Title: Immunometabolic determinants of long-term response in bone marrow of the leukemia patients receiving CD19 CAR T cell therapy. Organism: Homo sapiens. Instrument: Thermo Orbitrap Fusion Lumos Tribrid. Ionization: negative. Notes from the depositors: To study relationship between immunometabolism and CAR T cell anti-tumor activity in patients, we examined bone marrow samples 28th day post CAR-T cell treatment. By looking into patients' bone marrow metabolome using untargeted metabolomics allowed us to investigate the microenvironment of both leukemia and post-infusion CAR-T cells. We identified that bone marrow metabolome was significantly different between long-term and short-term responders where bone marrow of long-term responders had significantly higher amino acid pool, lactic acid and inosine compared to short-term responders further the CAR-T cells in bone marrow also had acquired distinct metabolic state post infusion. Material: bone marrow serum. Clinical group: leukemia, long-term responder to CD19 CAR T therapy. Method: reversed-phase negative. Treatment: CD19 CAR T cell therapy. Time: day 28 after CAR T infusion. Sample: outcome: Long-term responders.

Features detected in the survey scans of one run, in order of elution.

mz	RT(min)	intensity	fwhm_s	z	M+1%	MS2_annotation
384.935	1.00	7.3e7	6	1	7
248.960	1.00	6.7e7	6	1	5
604.872	1.00	1.9e7	5	1	11
536.884	1.00	1.7e7	4	1	10
468.897	1.00	1.2e7	5	1	8
180.973	1.00	1.2e7	6	1	4
400.910	1.00	5.4e6	5	-	-
332.922	1.00	3.0e6	5	-	-
910.816	1.00	2.8e6	4	1	26
620.846	1.00	1.7e6	3	-	-
112.986	1.00	6.7e7	7	1	3
782.831	1.00	9.4e6	2	-	-
850.818	1.00	7.2e6	2	-	-
787.846	1.00	5.3e6	2	1	40
821.840	1.00	4.6e6	2	-	-
855.834	1.00	3.5e6	2	-	-
889.827	1.00	3.2e6	2	-	-
756.822	1.00	2.4e6	3	-	-
824.810	1.00	2.2e6	3	-	-
863.820	1.00	2.2e6	2	-	-
897.815	1.00	2.1e6	2	-	-
986.793	1.00	1.9e6	2	-	-
892.797	1.00	1.8e6	4	-	-
688.835	1.00	1.8e6	3	-	-
816.824	1.00	1.5e6	2	-	-
1054.780	1.00	1.4e6	2	-	-
510.881	1.01	2.7e7	2	-	-
578.869	1.01	2.5e7	2	-	-
442.894	1.01	2.5e7	2	-	-
646.857	1.01	1.5e7	2	-	-
102.957	1.01	1.3e7	2	-	-
714.844	1.01	1.3e7	2	-	-
580.867	1.01	8.2e6	2	-	-
104.954	1.01	5.0e6	2	-	-
716.842	1.01	3.8e6	2	-	-
170.944	1.01	2.0e6	3	-	-
173.104	1.02	2.8e6	3	-	-
608.737	1.02	2.8e6	2	-	-
218.874	1.02	2.2e6	2	-	-
220.871	1.02	2.1e6	2	-	-
266.804	1.03	1.3e7	2	-	-
154.062	1.03	2.3e6	2	-	-
670.685	1.03	1.9e6	2	-	-
668.690	1.03	1.7e6	2	-	-
145.062	1.04	2.9e7	2	-	-	Glutamine, C5H10N2O3 [M-H]-
268.801	1.04	2.1e7	2	-	-
270.798	1.04	1.4e7	2	-	-
203.020	1.04	8.1e6	2	-	-
210.842	1.04	5.1e6	3	-	-
260.979	1.04	4.3e6	2	-	-
124.007	1.04	4.1e6	3	-	-
208.845	1.04	3.9e6	3	-	-
150.887	1.04	3.5e6	4	-	-
152.884	1.04	3.5e6	5	-	-
262.976	1.04	2.8e6	2	-	-
127.051	1.04	2.5e6	2	-	-
181.966	1.04	1.7e6	2	-	-
136.892	1.05	4.7e6	3	-	-
164.836	1.05	3.9e6	3	-	-
160.842	1.06	1.3e7	3	1	3
146.046	1.06	8.1e6	2	-	-	glutamic acid, C5H9NO4 [M-H]-
225.987	1.06	2.4e6	2	-	-
204.005	1.06	2.1e6	2	-	-
215.033	1.07	1.4e8	4	1	7
207.837	1.07	6.2e6	19	-	-
303.921	1.07	1.7e6	3	1	8
242.080	1.08	2.7e6	3	1	7	C7H17NO6P-
179.842	1.08	2.6e6	14	-	-
292.073	1.08	1.5e6	3	1	8
197.808	1.09	9.2e7	15	-	-
195.812	1.09	7.2e7	15	-	-
199.805	1.09	4.5e7	15	1	2
177.845	1.09	2.6e6	15	-	-
198.808	1.09	2.1e6	14	1	13
196.812	1.09	1.5e6	14	-	-
193.816	1.10	4.2e6	14	-	-
307.115	1.10	1.5e6	3	1	11
135.030	1.11	2.1e6	4	1	4
377.086	1.11	1.9e6	3	1	14
205.840	1.13	6.2e6	19	1	2
274.105	1.14	2.9e6	3	1	11	C10H16N3O6-
296.087	1.14	1.5e6	3	1	9
174.840	1.16	2.1e6	10	-	-
209.834	1.16	2.1e6	19	1	2
134.895	1.17	1.2e7	11	-	-
199.038	1.17	5.5e6	3	1	6
136.892	1.17	4.1e6	11	-	-
539.140	1.17	2.2e6	4	1	20
160.842	1.22	4.7e6	14	-	-
153.869	1.22	2.8e6	11	-	-
155.866	1.22	2.0e6	11	-	-
172.843	1.23	2.3e6	10	-	-
168.850	1.25	1.8e6	8	1	14
215.869	1.34	1.4e6	6	-	-
125.873	1.35	1.4e6	14	-	-
134.895	1.36	4.3e6	3	-	-
284.963	1.36	3.1e6	4	1	5
133.014	1.36	2.8e6	5	1	4	Malic acid, C4H6O5 [M-H]-
157.863	1.36	1.9e6	10	-	-
119.035	1.36	1.6e6	3	1	6	C4H7O4-
